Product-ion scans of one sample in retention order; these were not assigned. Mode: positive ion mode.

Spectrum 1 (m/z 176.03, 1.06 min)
mz = { 78.9974, 97.0077, 106.9920, 120.0808, 125.0026, 153.0159, 154.9949, 158.0028, 171.0264, 173.0058 };
RelativeIntensity = { 4, 13, 32, 29, 52, 41, 6, 18, 100, 25 };

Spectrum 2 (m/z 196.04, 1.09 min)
mz = { 89.0599, 113.9638, 151.0967, 155.0116, 156.9906, 171.0269, 173.0222, 175.0014, 178.0276, 190.9855, 196.0382 };
RelativeIntensity = { 6, 3, 4, 37, 5, 5, 100, 21, 15, 4, 49 };

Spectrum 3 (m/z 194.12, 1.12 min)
mz = { 107.0493, 127.0392, 135.0441, 141.9704, 142.9785, 153.0159, 154.9951, 170.9734, 171.0265, 173.0057, 176.0318, 194.1180 };
RelativeIntensity = { 4, 2, 47, 4, 3, 20, 3, 9, 42, 11, 3, 100 };

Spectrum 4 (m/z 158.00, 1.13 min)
mz = { 78.9973, 97.0077, 106.9920, 125.0025 };
RelativeIntensity = { 12, 36, 57, 100 };

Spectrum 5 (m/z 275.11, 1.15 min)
mz = { 84.9597, 124.8980, 139.9147, 171.0630, 183.8882, 187.0092, 210.9503, 212.0029, 228.9618, 243.0848, 257.1218, 275.1093 };
RelativeIntensity = { 2, 2, 1, 3, 2, 2, 4, 2, 2, 3, 2, 100 };

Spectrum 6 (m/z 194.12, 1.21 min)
mz = { 82.9334, 107.0490, 135.0440, 141.9704, 142.9784, 170.9732, 171.0265, 194.1180 };
RelativeIntensity = { 2, 3, 45, 4, 2, 9, 4, 100 };

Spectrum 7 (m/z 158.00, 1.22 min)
mz = { 78.9973, 97.0077, 106.9920, 125.0026 };
RelativeIntensity = { 13, 35, 60, 100 };

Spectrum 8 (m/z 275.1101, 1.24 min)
mz = { 84.0811, 90.8745, 210.9512, 243.0838, 275.1096 };
RelativeIntensity = { 1, 1, 2, 1, 100 };

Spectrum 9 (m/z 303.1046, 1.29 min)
mz = { 91.9271, 188.9996, 303.1039 };
RelativeIntensity = { 2, 2, 100 };

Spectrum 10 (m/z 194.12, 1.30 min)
mz = { 107.0491, 135.0441, 141.9706, 142.9778, 170.9734, 171.0266, 194.1180 };
RelativeIntensity = { 4, 48, 5, 4, 8, 2, 100 };

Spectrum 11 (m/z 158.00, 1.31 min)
mz = { 78.9973, 97.0077, 106.9920, 125.0026 };
RelativeIntensity = { 13, 37, 60, 100 };

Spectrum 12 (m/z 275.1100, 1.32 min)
mz = { 114.9864, 128.1070, 210.9509, 232.9288, 243.0845, 275.1096 };
RelativeIntensity = { 1, 2, 4, 2, 4, 100 };

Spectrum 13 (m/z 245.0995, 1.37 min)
mz = { 213.0740, 218.0689, 245.0999 };
RelativeIntensity = { 18, 1, 100 };

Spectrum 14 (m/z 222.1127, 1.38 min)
mz = { 77.0924, 91.0543, 91.9801, 119.0493, 135.0438, 163.0392, 163.0755, 164.1445, 178.1228, 204.1028, 204.1388, 222.1127 };
RelativeIntensity = { 2, 11, 2, 32, 10, 11, 2, 2, 28, 2, 3, 100 };

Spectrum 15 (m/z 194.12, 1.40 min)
mz = { 82.9335, 107.0492, 135.0440, 141.9705, 142.9782, 170.9734, 194.1179 };
RelativeIntensity = { 2, 5, 53, 4, 2, 6, 100 };

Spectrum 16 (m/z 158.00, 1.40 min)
mz = { 78.9973, 97.0077, 106.9920, 125.0026 };
RelativeIntensity = { 13, 34, 56, 100 };

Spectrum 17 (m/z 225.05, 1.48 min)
mz = { 84.9599, 102.9703, 156.0331, 174.0436, 184.0283, 202.0387, 220.0493 };
RelativeIntensity = { 72, 7, 4, 3, 47, 100, 8 };

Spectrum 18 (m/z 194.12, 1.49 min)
mz = { 107.0493, 135.0441, 141.9706, 170.9733, 194.1180 };
RelativeIntensity = { 3, 48, 3, 6, 100 };

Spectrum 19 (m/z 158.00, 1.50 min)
mz = { 78.9973, 97.0077, 106.9921, 125.0026 };
RelativeIntensity = { 11, 33, 54, 100 };

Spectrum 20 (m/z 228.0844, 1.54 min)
mz = { 75.0251, 83.0494, 105.9348, 123.9455, 128.9509, 146.9612, 163.9403, 176.0821, 179.0984, 181.9507, 182.0642, 186.1492, 186.9556, 196.0584, 228.0832 };
RelativeIntensity = { 5, 5, 13, 7, 25, 6, 76, 5, 5, 24, 5, 6, 19, 100, 45 };

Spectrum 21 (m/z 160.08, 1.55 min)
mz = { 90.9478, 97.9690, 100.0758, 113.9638, 119.0485, 128.0545, 131.9743, 137.0598, 141.9585, 146.0653 };
RelativeIntensity = { 11, 4, 4, 78, 6, 39, 25, 100, 6, 7 };

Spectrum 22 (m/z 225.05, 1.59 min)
mz = { 84.9599, 102.9704, 156.0333, 174.0435, 184.0282, 202.0387, 220.0494 };
RelativeIntensity = { 73, 8, 4, 4, 48, 100, 9 };

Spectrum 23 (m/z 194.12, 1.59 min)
mz = { 107.0493, 135.0441, 141.9705, 142.9786, 170.9732, 194.1180 };
RelativeIntensity = { 4, 48, 3, 2, 5, 100 };

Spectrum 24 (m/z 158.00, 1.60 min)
mz = { 78.9973, 97.0077, 106.9920, 125.0026 };
RelativeIntensity = { 14, 36, 55, 100 };

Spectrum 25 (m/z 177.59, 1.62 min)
mz = { 88.0216, 88.9687, 91.0543, 113.9635, 119.0492, 128.0544, 128.9508, 135.9451, 137.0599, 146.0651, 146.9616, 149.0242, 153.9560, 160.0547 };
RelativeIntensity = { 4, 6, 20, 4, 71, 37, 23, 8, 100, 5, 9, 7, 4, 5 };

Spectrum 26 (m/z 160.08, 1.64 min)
mz = { 90.9477, 100.0760, 113.9637, 119.0486, 128.0545, 131.9743, 137.0598, 141.9586, 146.0651 };
RelativeIntensity = { 8, 4, 59, 5, 33, 19, 100, 4, 6 };

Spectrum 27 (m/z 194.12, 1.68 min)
mz = { 107.0490, 135.0441, 141.9707, 170.9730, 194.1179 };
RelativeIntensity = { 4, 44, 2, 4, 100 };

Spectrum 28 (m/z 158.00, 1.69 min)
mz = { 78.9972, 97.0077, 106.9920, 125.0026 };
RelativeIntensity = { 10, 33, 55, 100 };

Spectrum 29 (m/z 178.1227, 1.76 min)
mz = { 91.0543, 119.0492, 178.1227 };
RelativeIntensity = { 13, 40, 100 };

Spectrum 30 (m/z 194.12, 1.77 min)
mz = { 107.0492, 135.0441, 142.9785, 170.9734, 194.1179 };
RelativeIntensity = { 4, 46, 1, 3, 100 };

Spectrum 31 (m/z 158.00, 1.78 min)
mz = { 78.9972, 97.0076, 106.9920, 125.0025, 126.0438 };
RelativeIntensity = { 12, 36, 59, 100, 4 };

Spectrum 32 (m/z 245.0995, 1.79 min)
mz = { 107.9377, 111.0436, 157.0480, 213.0737, 228.0637, 245.0999 };
RelativeIntensity = { 1, 1, 4, 3, 1, 100 };

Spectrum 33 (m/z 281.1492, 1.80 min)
mz = { 123.0790, 132.8971, 137.0591, 147.0921, 155.0220, 161.0968, 199.1122, 234.9508, 245.1286, 250.2588, 263.1039, 263.1389, 281.1500 };
RelativeIntensity = { 1, 1, 1, 2, 1, 1, 1, 2, 21, 1, 2, 22, 100 };

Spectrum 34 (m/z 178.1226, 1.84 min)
mz = { 91.0543, 119.0492, 178.1227 };
RelativeIntensity = { 13, 41, 100 };

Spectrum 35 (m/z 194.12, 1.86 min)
mz = { 107.0491, 135.0440, 170.9733, 194.1179 };
RelativeIntensity = { 4, 47, 2, 100 };

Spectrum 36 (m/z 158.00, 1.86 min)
mz = { 78.9973, 97.0077, 106.9920, 125.0026, 126.0438 };
RelativeIntensity = { 12, 34, 58, 100, 4 };

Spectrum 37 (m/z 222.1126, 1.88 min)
mz = { 91.0543, 119.0493, 135.0438, 163.0390, 163.0761, 163.1009, 178.0713, 178.1222, 197.9349, 204.1022, 222.1125 };
RelativeIntensity = { 8, 26, 7, 26, 2, 2, 1, 28, 2, 3, 100 };

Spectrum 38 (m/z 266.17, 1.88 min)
mz = { 136.1489, 194.0494, 248.1660 };
RelativeIntensity = { 51, 100, 99 };

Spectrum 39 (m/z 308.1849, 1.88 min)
mz = { 83.0605, 203.0354, 219.8948, 263.1016, 279.7771, 291.1341, 308.1852 };
RelativeIntensity = { 1, 1, 1, 2, 1, 9, 100 };

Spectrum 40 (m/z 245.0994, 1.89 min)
mz = { 75.0890, 80.0349, 111.0434, 138.0541, 157.0476, 201.1024, 213.0742, 245.0998 };
RelativeIntensity = { 1, 1, 1, 1, 4, 4, 2, 100 };

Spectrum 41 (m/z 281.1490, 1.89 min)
mz = { 97.0593, 123.0790, 147.0914, 163.0751, 221.1305, 234.9537, 235.0757, 235.1022, 245.1285, 263.1057, 263.1390, 281.1493 };
RelativeIntensity = { 1, 2, 2, 2, 1, 1, 1, 1, 20, 2, 27, 100 };

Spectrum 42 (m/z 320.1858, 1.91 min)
mz = { 100.9051, 107.0501, 154.9122, 172.0753, 176.1064, 191.1963, 224.8928, 302.1082, 302.1456, 302.1773, 303.1346, 320.1858 };
RelativeIntensity = { 1, 1, 1, 1, 1, 1, 1, 1, 1, 1, 1, 100 };

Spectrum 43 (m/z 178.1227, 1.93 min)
mz = { 91.0543, 119.0492, 178.1227 };
RelativeIntensity = { 12, 44, 100 };

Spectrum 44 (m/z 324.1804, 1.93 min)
mz = { 110.8972, 252.1217, 279.1335, 306.0982, 306.1393, 306.1706, 307.1268, 324.1804 };
RelativeIntensity = { 1, 1, 1, 2, 2, 4, 2, 100 };

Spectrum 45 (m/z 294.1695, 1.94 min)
mz = { 111.8401, 134.9851, 136.0753, 137.0371, 156.9146, 178.8930, 194.1158, 248.1626, 276.1319, 276.1609, 277.1170, 294.1699 };
RelativeIntensity = { 1, 1, 1, 1, 1, 1, 1, 1, 2, 2, 1, 100 };

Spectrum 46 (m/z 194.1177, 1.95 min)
mz = { 107.0491, 135.0441, 170.9734, 194.1179 };
RelativeIntensity = { 4, 48, 2, 100 };

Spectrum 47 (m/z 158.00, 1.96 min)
mz = { 78.9973, 97.0077, 106.9920, 125.0026 };
RelativeIntensity = { 11, 36, 56, 100 };

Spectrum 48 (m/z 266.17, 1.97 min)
mz = { 110.9542, 207.1152, 234.0497, 248.1661, 249.1243 };
RelativeIntensity = { 65, 65, 80, 100, 71 };

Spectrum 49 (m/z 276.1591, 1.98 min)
mz = { 94.0652, 234.9518, 258.1489, 276.1596 };
RelativeIntensity = { 1, 5, 2, 100 };

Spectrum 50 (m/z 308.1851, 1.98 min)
mz = { 143.0047, 150.1258, 290.1466, 290.1773, 308.1855 };
RelativeIntensity = { 1, 1, 1, 1, 100 };

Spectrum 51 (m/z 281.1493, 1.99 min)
mz = { 122.0713, 123.0795, 147.0916, 165.1024, 174.0910, 235.1084, 245.1287, 263.1045, 263.1387, 264.1233, 281.1500 };
RelativeIntensity = { 3, 6, 1, 1, 1, 1, 22, 1, 19, 1, 100 };

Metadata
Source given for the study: environmental samples
Acquired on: Q Exactive
Material: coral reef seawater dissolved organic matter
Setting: coral reef
Extract: PPL solid phase extraction
Study: Coral Reef DOM - HRAMP
Keywords: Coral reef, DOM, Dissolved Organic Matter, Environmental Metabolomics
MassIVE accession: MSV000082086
